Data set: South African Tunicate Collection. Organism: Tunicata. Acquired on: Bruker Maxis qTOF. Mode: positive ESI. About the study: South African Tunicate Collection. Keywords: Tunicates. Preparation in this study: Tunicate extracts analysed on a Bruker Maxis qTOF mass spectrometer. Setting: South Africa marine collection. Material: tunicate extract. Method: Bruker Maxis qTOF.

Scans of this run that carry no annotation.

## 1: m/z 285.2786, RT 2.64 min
103.0793	59
111.1238	80
123.1192	81
149.1044	87
164.9265	82
167.1387	57
185.0303	84
285.2797	999

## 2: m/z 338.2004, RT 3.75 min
138.0638	412
156.0760	398
157.0903	304
181.1061	452
260.0944	412
293.1361	290
293.1723	999
338.1997	810

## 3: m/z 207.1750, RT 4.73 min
107.0897	69
122.0726	106
123.0772	130
133.0631	62
134.0545	69
134.0959	156
135.0822	60
136.0903	127
137.0982	73
145.0074	85
145.0691	69
151.1047	82
156.0660	71
163.0189	66
163.1129	95
178.1268	58
191.0643	60
200.1604	70
203.0662	77
205.1274	179
205.1587	60
207.1737	999

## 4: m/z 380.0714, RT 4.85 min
114.1001	139
139.1377	38
141.1207	32
155.9791	39
157.1113	56
177.8273	40
189.0830	44
192.9780	38
200.0007	37
221.9555	999
222.9599	165
223.9537	763
224.9564	139
232.1045	40
279.0984	42
280.0937	36
320.0447	46
324.1745	39
339.0917	35
363.0402	58
365.0362	36
380.0726	414

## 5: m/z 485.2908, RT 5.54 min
99.0491	489
159.1168	388
199.1460	661
210.1093	410
237.1549	381
244.1909	316
250.0546	424
257.1310	417
259.1330	690
261.1106	848
309.2473	331
333.1694	309
337.2529	654
394.2726	446
410.2347	410
412.2761	999
448.3019	985
449.1582	431
449.3026	481
466.3181	834
467.3217	323
483.2774	345

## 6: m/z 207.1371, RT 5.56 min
98.9778	468
110.0744	406
117.0670	382
120.0817	593
121.0097	929
121.0838	843
122.0982	453
124.0761	539
126.0894	570
131.0526	484
133.1055	476
135.0140	500
163.0203	812
164.0250	406
165.9239	554
168.1782	679
174.1074	468
179.1055	632
185.9890	468
192.1719	999
205.1253	539
205.1611	624

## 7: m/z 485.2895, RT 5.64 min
185.1345	134
209.1338	185
210.1315	214
213.1645	214
225.1651	230
255.1739	185
309.2495	143
319.2465	407
337.2544	614
338.2513	373
339.2672	197
394.2725	134
412.2845	999
413.2870	387
430.2939	807
431.2979	358
448.3051	367
452.2863	163
466.3158	936
467.3239	339
470.2870	286
485.2867	604

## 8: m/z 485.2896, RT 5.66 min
201.1693	206
209.1258	244
224.1033	202
227.1749	241
228.1856	263
241.1977	190
271.1829	280
319.2419	254
320.2502	257
337.2527	813
412.2844	999
413.2767	321
430.2965	543
431.2905	202
431.3663	241
448.3036	700
449.3088	209
466.3154	861
467.3249	276
468.3295	273
470.2826	238
485.2896	642

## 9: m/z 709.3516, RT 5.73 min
163.1135	418
261.0800	223
279.0919	331
297.1017	225
357.0905	391
375.1027	626
393.1122	759
394.1165	208
413.1571	205
463.1264	212
483.2070	459
484.2105	698
505.1470	479
523.1516	257
541.1690	512
542.1713	290
579.2216	278
597.2273	657
598.2347	205
653.2891	999
654.2950	427
709.3495	696

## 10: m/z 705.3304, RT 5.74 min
163.1135	189
261.0800	311
279.0912	509
280.0902	72
297.1015	313
298.1068	100
333.1619	79
357.0907	130
375.1015	231
393.1114	219
413.1519	127
483.2075	999
484.2061	261
485.2074	121
505.1420	153
519.2035	68
523.1575	132
541.1642	267
579.2217	68
597.2279	237
598.2302	67
653.2878	264

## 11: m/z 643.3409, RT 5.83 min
277.1054	57
311.1956	44
329.1407	62
331.1472	33
332.1739	45
333.1676	999
334.1739	198
335.1809	81
337.1053	208
366.1065	37

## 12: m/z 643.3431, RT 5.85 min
240.8231	56
277.1058	36
303.1566	60
311.1917	76
331.1801	42
333.1682	999
334.1721	185
335.1803	77
337.1049	263
338.1018	93
359.0578	37
371.1681	81
377.1424	42
420.1961	40
600.1688	38

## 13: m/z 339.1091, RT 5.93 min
184.9734	57
185.0789	59
201.0469	46
209.1188	70
255.1434	56
289.6906	53
293.1694	72
301.0811	139
337.1044	999
337.1970	90
339.1124	104

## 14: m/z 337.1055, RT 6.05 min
46.9461	36
149.0267	37
155.8824	35
161.1367	28
177.0474	31
205.0579	59
220.7841	35
249.1469	24
265.1125	36
266.1627	37
268.0692	26
276.9808	34
281.1029	38
293.1663	43
313.2101	23
317.1705	70
318.1823	26
335.1827	999
335.2982	92
337.1070	683

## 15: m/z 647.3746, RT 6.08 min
163.0422	26
220.1118	28
247.2859	27
267.1148	24
277.1039	44
296.1927	34
330.1574	26
332.1542	33
333.1687	712
334.1696	121
335.1837	999
336.1879	197
337.1062	526
337.1920	28
338.1068	129
338.1973	34
339.1181	38
342.1771	26
423.1288	27
488.2721	28
613.3264	31
629.3188	27

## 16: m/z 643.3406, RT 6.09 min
112.1221	28
183.0677	29
193.1237	40
194.1202	26
194.1655	29
195.0694	27
237.1133	40
249.1857	26
277.1115	35
295.1967	33
311.1835	72
313.2050	58
315.1544	36
330.2316	37
331.1888	32
333.1674	999
334.1731	209
335.1839	521
336.1856	66
337.1057	188
338.1105	52
599.3257	29

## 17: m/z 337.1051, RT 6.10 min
136.0895	41
138.0665	33
193.1164	28
220.1080	42
243.0539	44
251.1160	29
273.1524	33
275.1578	35
279.1014	30
281.0129	33
288.0991	47
317.1735	57
318.2273	35
335.1842	787
335.2933	133
337.1061	999

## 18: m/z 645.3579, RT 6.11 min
75.0147	82
149.0635	60
234.2227	52
251.1349	73
263.7156	78
276.1443	77
293.1746	73
315.1084	73
317.1777	74
333.1691	999
334.1710	314
335.1837	342
336.1834	183
337.1070	607
337.1919	61
338.1066	144
342.0318	79
351.1816	50
355.1550	64
631.3456	66

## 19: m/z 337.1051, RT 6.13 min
188.0587	25
265.0671	33
277.1468	21
293.1709	23
297.1053	28
303.1515	35
314.0782	36
317.2972	45
319.2415	34
331.6511	45
335.1385	43
335.1825	293
335.2976	89
337.1052	999

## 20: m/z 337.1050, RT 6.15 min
167.0360	37
175.0723	36
209.1527	33
241.0366	37
249.1508	25
275.2448	28
293.1732	40
297.0455	39
320.2340	42
335.1412	28
335.1824	217
335.2218	60
335.2543	34
335.2948	97
337.1058	999

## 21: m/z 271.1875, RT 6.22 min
161.1480	128
173.0927	70
176.0682	80
229.0819	61
229.1202	60
231.1404	53
238.1396	79
241.1660	83
253.2158	74
255.1425	124
256.2631	90
269.1415	80
269.1952	90
271.1867	999

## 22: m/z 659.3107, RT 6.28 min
261.0861	61
311.0797	62
331.1302	77
333.1687	578
334.1642	107
347.1859	133
347.2268	75
349.1394	999
349.1899	191
350.1414	233
351.1447	140
351.2092	80
352.2341	67
367.1449	231
368.1447	148
385.1534	122
386.1581	76
585.2221	94
613.7333	61
641.2993	109
645.3198	82
659.3115	565

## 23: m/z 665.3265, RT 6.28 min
294.1826	77
297.0919	104
299.0863	328
317.1035	97
318.1031	107
333.1637	266
334.1705	130
337.1008	66
338.1452	112
349.1249	90
351.1736	101
355.1509	999
356.1523	288
357.2021	136
371.1627	88
455.2265	78
533.1922	67
645.3207	161
646.3193	103
663.2408	81
663.3120	115
665.3282	217

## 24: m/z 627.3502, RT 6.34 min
149.0636	40
209.1201	36
237.0746	50
257.1615	54
277.1081	41
295.2078	42
297.1066	52
312.2091	50
315.1559	129
317.1703	181
318.1748	88
318.3000	37
321.1298	38
321.2021	40
331.9986	53
333.1679	999
334.1751	91
335.1815	116
337.1040	373
338.1058	53
358.0886	43
369.1826	38

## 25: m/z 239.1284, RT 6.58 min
95.0833	644
98.0933	577
109.0890	680
124.0765	999
126.0905	799
137.0596	481
158.9980	584
160.1192	451
163.0771	740
175.0875	481
178.1680	422
180.8205	444
191.1504	451
203.1000	422
206.1890	629
210.1784	555
220.2067	555
221.1142	473
236.2121	481
237.1504	533
237.1865	370
237.2178	769

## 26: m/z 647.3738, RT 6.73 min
129.1019	35
149.0586	28
220.1098	44
261.1108	26
281.0992	28
323.1712	35
333.1700	369
334.1739	87
335.1836	553
335.2458	35
336.1854	83
337.1048	999
337.1900	64
338.1092	170
338.2736	37
339.1040	40
357.1939	34
379.2558	32
393.2384	41
437.1859	51
529.1671	36
631.3487	43

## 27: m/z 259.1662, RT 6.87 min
120.0869	649
121.0878	803
133.0938	700
134.0954	999
197.1567	433
205.1965	628
217.0762	628
219.1385	566
220.1345	814
257.1389	865
257.1849	669
257.2475	700

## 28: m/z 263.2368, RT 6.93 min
105.0733	99
121.0887	76
122.0761	112
123.0825	168
133.0893	88
134.0960	116
135.0836	160
136.0376	123
136.0877	110
146.9894	140
149.0608	147
151.0933	97
176.1527	114
222.2329	102
243.0972	112
246.1923	132
247.1740	112
261.1141	170
261.1507	129
261.1850	78
261.2202	192
263.2379	999

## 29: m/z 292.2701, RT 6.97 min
121.1025	348
137.0624	317
137.1011	422
151.1095	354
159.0789	310
163.0785	317
163.1105	819
177.1315	329
219.1070	391
221.1159	304
233.1544	385
235.1232	354
235.1694	546
237.1226	379
239.1252	770
242.9918	366
247.1731	410
261.1864	360
269.0738	354
283.2016	422
290.2112	360
292.2703	999

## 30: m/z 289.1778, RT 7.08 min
49.9794	357
83.0009	339
149.0982	291
150.1009	262
159.0420	339
161.1078	470
174.1105	411
178.1342	226
192.1445	339
201.1272	309
231.1366	244
245.1590	280
251.1024	416
271.0849	357
276.1263	238
287.1631	464
287.2026	476
289.1815	999

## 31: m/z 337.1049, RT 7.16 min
133.0225	34
136.0768	30
205.1162	25
221.1180	19
221.1499	22
235.1332	26
249.1496	20
261.2148	46
292.2620	30
293.1714	69
293.2079	35
317.1658	21
317.2861	45
320.2977	22
333.9835	33
335.1855	109
335.2275	30
335.2766	53
337.1048	999

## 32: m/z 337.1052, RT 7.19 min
123.0823	31
138.0674	29
156.1007	35
177.0941	38
179.1055	34
181.1110	32
189.0898	31
209.1273	36
221.1168	40
232.1255	35
233.1182	25
237.2377	37
262.1380	35
279.1271	28
293.1701	34
299.1711	54
316.1547	28
317.2089	41
321.2317	35
335.1733	62
335.2095	61
337.1044	999

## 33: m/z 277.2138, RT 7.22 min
100.1109	304
107.0876	441
149.0243	634
149.0946	451
152.1087	345
159.0811	304
161.0953	400
165.1282	532
179.1105	319
181.1605	441
216.1483	314
217.1582	345
224.1242	583
257.1952	319
259.1735	309
261.0895	309
261.1479	477
263.1373	335
275.1610	466
275.1968	999
275.2370	395
277.2162	750

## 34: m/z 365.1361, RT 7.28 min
149.1030	54
162.1241	49
171.0984	41
184.9710	38
209.0700	55
229.1308	35
241.0702	42
249.0790	59
266.2462	47
269.1207	37
287.1542	59
297.1051	52
325.1297	36
327.0791	63
329.2435	37
331.2223	47
362.2984	45
363.2010	63
363.2446	115
363.3104	79
365.1382	999

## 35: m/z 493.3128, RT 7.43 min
125.0003	53
171.0641	89
184.0745	272
231.0643	56
233.1545	72
235.1728	109
251.1962	52
261.1433	59
266.2492	95
281.2454	91
285.1464	99
299.1848	69
302.1390	108
316.1792	67
381.1903	84
387.1449	54
409.1913	47
465.2126	49
478.9695	67
491.3060	45
493.3151	999

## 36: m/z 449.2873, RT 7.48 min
171.0999	61
184.0760	61
193.1823	75
199.0966	51
203.1435	65
214.2150	63
215.0926	52
215.1366	60
217.1565	251
219.1377	54
235.1725	140
236.1744	58
257.1522	95
272.0049	76
282.1610	74
321.2125	89
351.1492	63
381.1472	57
409.1475	76
446.2824	54
449.2874	999

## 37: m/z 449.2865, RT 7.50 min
175.0904	57
178.0555	60
184.0776	43
197.0845	59
199.0920	44
217.1333	49
217.1569	127
219.1145	57
235.1652	48
236.1732	72
239.1686	62
243.1582	45
243.7237	56
249.1842	85
257.1506	70
259.1650	56
281.1400	56
292.3064	57
309.1338	54
328.7128	63
429.3284	45
449.2861	999

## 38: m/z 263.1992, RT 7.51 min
105.0695	565
107.0732	413
107.0897	420
124.0775	737
126.0939	572
134.1004	413
137.0915	565
140.1112	496
140.8414	400
147.0907	413
180.0620	400
185.1926	655
209.1189	558
220.1579	413
247.1731	400
248.2390	799
250.1596	393
261.1072	400
261.1419	558
261.1869	655
261.2207	593
263.1984	999

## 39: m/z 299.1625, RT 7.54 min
109.0982	14
149.1336	28
152.0427	16
165.1233	16
211.1730	15
218.0914	17
225.0987	16
229.1720	17
241.1208	14
245.0801	13
247.0855	16
253.1322	13
257.1518	31
257.2560	13
259.1653	26
271.1173	16
279.2252	13
282.2836	28
297.1370	14
297.1824	22
297.2410	16
299.1642	999

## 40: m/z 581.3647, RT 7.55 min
148.9612	40
153.0375	32
185.1035	35
214.1241	33
222.9763	34
255.1331	32
261.1577	33
299.1645	110
300.1679	54
301.1456	116
302.1512	48
303.1548	57
303.1949	58
304.1510	33
305.2064	34
305.2452	50
334.1695	45
337.1037	35
338.1061	40
464.8420	35
492.3409	37
581.3666	999

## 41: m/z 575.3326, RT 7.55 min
233.1928	58
235.1706	46
277.2153	44
281.2438	68
297.1818	43
299.1633	999
300.1655	264
301.0864	50
301.1424	644
301.2182	63
301.3038	48
302.1407	127
303.1519	44
303.1951	44
303.2263	70
317.1717	93
334.1767	48
337.1082	39
338.1149	44
351.0687	48
559.3803	96
560.3827	50

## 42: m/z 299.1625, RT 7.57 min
91.0545	30
112.1211	28
133.0996	23
166.1676	29
194.1541	34
216.2683	29
233.1482	19
239.1334	21
245.0751	21
257.1521	46
258.1545	39
259.1677	23
279.1908	24
279.2310	34
282.2805	20
283.2910	22
297.1015	40
297.1893	27
297.2392	20
297.3040	21
299.1625	999

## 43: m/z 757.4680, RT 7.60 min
184.0737	99
323.1591	78
337.1082	51
365.1352	86
366.1437	82
441.3199	73
445.2727	90
452.2355	50
503.1223	86
753.5149	73
757.4694	999

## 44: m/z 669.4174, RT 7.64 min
184.0738	26
192.1142	23
200.1027	16
300.9377	22
301.1274	23
301.1551	22
302.1486	15
317.0844	25
337.1049	23
359.2421	16
361.2357	22
365.1371	56
373.1327	22
375.7997	24
427.2301	17
635.2729	26
648.4561	22
649.4436	25
669.4178	999

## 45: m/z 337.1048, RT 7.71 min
161.1000	89
163.0783	43
176.1154	47
181.0947	38
189.1707	38
193.0995	53
195.0999	59
201.1251	52
209.1360	58
217.1165	50
221.1125	40
241.0792	51
241.8858	51
263.2275	60
293.1688	84
299.1591	106
319.1461	88
319.2626	72
320.3115	71
335.1248	65
335.1862	77
337.1035	999

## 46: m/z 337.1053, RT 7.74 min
138.0842	56
143.0331	50
203.1044	38
209.0874	37
221.1165	68
237.1867	40
249.1530	43
251.1976	61
277.1856	38
291.2332	36
293.1784	44
299.1628	53
299.1968	37
335.1273	211
335.1813	66
335.2190	99
335.2534	34
337.1060	999

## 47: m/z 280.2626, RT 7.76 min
50.9898	22
121.0296	80
139.1145	23
149.0240	999
149.1340	23
150.0275	154
151.0311	29
161.1329	31
164.1434	31
168.0320	60
168.1406	22
196.1741	22
205.0876	26
215.1935	24
221.1879	33
248.2482	25
249.1845	24
257.2575	22
263.2420	48
277.2172	22
278.2526	44
280.2647	206

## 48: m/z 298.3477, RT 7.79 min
109.1038	437
121.0078	444
125.9044	379
148.0839	392
158.1917	411
160.0945	372
188.0865	372
223.1364	268
239.2399	339
245.0809	281
253.1971	496
256.2633	385
257.1504	999
257.2455	477
259.1627	365
261.1768	385
278.2466	307
279.2279	418
281.1838	437
282.2806	490
296.2308	339
296.2525	660

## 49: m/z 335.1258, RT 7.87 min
159.1159	45
190.1649	47
193.0610	46
231.1764	48
268.2204	47
275.1516	41
277.0930	34
280.2659	49
293.1767	127
297.0931	49
315.1292	46
319.2878	43
333.1660	386
335.1260	999

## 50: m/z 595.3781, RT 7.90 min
55.8941	73
110.1031	71
131.0141	71
184.0731	101
301.1433	364
302.1445	110
303.1326	76
314.1767	71
315.1560	68
317.1160	98
317.1741	96
317.2109	119
317.2454	73
318.2199	124
319.2257	92
320.1836	72
337.1016	97
337.2411	81
350.2343	82
440.2673	72
592.4092	63
595.3787	999

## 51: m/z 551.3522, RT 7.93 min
111.0421	56
199.0899	77
209.1899	47
240.1385	59
274.1902	49
275.1978	43
277.1364	66
277.2159	71
278.2173	46
287.1464	49
289.0142	57
295.2311	94
301.1425	267
331.1744	53
361.2130	42
386.7076	56
415.7071	69
483.2610	55
520.9057	54
549.3659	61
549.6378	58
551.3528	999

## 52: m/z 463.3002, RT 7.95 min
142.0610	47
151.1147	73
182.1940	75
185.1177	64
209.1909	163
214.0958	67
217.0558	127
231.1715	88
263.1666	90
331.6945	77
357.2134	50
422.2000	73
423.1944	51
445.3206	49
447.2483	87
448.1686	71
461.2194	50
461.3243	73
463.3019	999

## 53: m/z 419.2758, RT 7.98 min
100.0493	63
109.0634	48
111.0817	65
177.1171	72
184.0710	120
209.1911	847
210.1920	91
219.1368	49
219.1882	89
307.9594	51
377.1306	48
417.2166	48
417.3049	56
419.2768	999

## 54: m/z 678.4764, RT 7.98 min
143.1331	171
209.1893	118
273.2187	140
280.1157	179
283.2216	204
301.1408	154
327.2639	126
337.1029	123
366.1377	215
389.2451	118
399.2882	126
401.2259	294
405.1705	120
405.2114	221
413.2024	148
421.2156	151
433.1468	123
539.7147	179
620.9290	179
661.4576	215
662.4542	120
678.4771	999

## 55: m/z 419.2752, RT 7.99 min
151.0583	55
184.0671	37
209.1900	725
210.1897	158
211.1711	67
211.1947	60
223.2111	41
229.1426	36
247.2197	55
248.1775	53
265.1705	59
299.2049	59
310.0395	47
316.2315	57
339.1940	59
341.1858	53
361.1996	36
416.2443	77
417.2859	40
419.2743	999

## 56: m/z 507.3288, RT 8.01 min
112.0521	22
142.0624	28
155.0675	40
156.0779	21
170.0903	37
171.0846	20
184.0703	22
199.1068	26
209.1939	25
215.0921	25
243.1189	22
299.1654	34
301.1424	174
302.1468	58
356.3046	19
381.1885	24
382.1765	21
421.2214	32
422.2198	20
435.2332	20
436.2495	21
507.3289	999

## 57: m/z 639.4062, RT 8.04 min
93.0697	15
98.0266	15
184.0750	20
291.2267	17
303.2231	16
333.1650	38
337.1107	19
355.7536	14
356.2001	14
359.2130	16
365.1382	25
366.1520	16
373.1882	17
375.2070	15
391.3368	14
513.8452	14
553.2985	28
554.3112	21
593.7444	14
636.4599	15
637.3875	19
639.4086	999

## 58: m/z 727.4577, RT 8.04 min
165.0905	16
184.0769	40
333.1651	20
337.1075	31
375.2491	24
413.1867	25
459.2239	14
538.7224	19
641.3438	22
662.4158	19
723.5024	28
727.4608	999

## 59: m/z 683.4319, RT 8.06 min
184.0729	8
213.1070	15
271.1484	8
283.2799	8
317.2241	10
326.2133	8
327.1218	11
333.1647	15
334.1776	11
337.0971	13
370.2618	11
375.2543	23
391.1877	12
405.1779	13
415.2560	8
598.3223	14
663.4814	10
680.4363	13
680.4873	9
681.4889	8
681.5516	8
683.4331	999

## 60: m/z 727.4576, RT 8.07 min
184.0786	31
337.1005	77
375.2563	38
376.2467	23
619.6521	33
641.3452	26
721.8186	34
723.5038	44
727.4591	999

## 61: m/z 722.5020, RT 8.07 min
133.0873	159
171.0810	110
184.0752	569
185.0822	141
247.2055	219
291.2246	248
292.2464	113
293.1748	211
325.2758	176
329.2511	167
337.1055	167
365.1983	167
385.2745	176
407.1739	113
444.3211	170
479.2527	176
515.3489	185
517.2924	150
688.5233	150
705.4604	196
720.5421	309
722.5063	999

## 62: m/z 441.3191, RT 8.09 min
109.1012	42
137.1386	47
157.1044	42
184.0745	41
209.1314	58
209.1910	172
219.1749	93
223.2083	64
231.1722	999
232.1769	386
233.1192	63
233.1904	36
235.1696	76
235.2081	34
249.1840	132
266.1371	68
315.1804	144
348.2910	47
350.2905	52
359.2486	37
387.2991	47
441.3207	43

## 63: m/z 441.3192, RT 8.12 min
105.0680	20
165.0940	22
209.1129	30
209.1907	45
223.2033	28
231.1734	999
232.1768	229
233.1517	30
233.1802	34
234.1908	26
235.1711	51
235.2038	20
249.1824	156
250.1871	30
254.1883	23
315.1813	47
335.2609	25
341.2791	20
408.9672	20
439.2748	25
441.3196	39
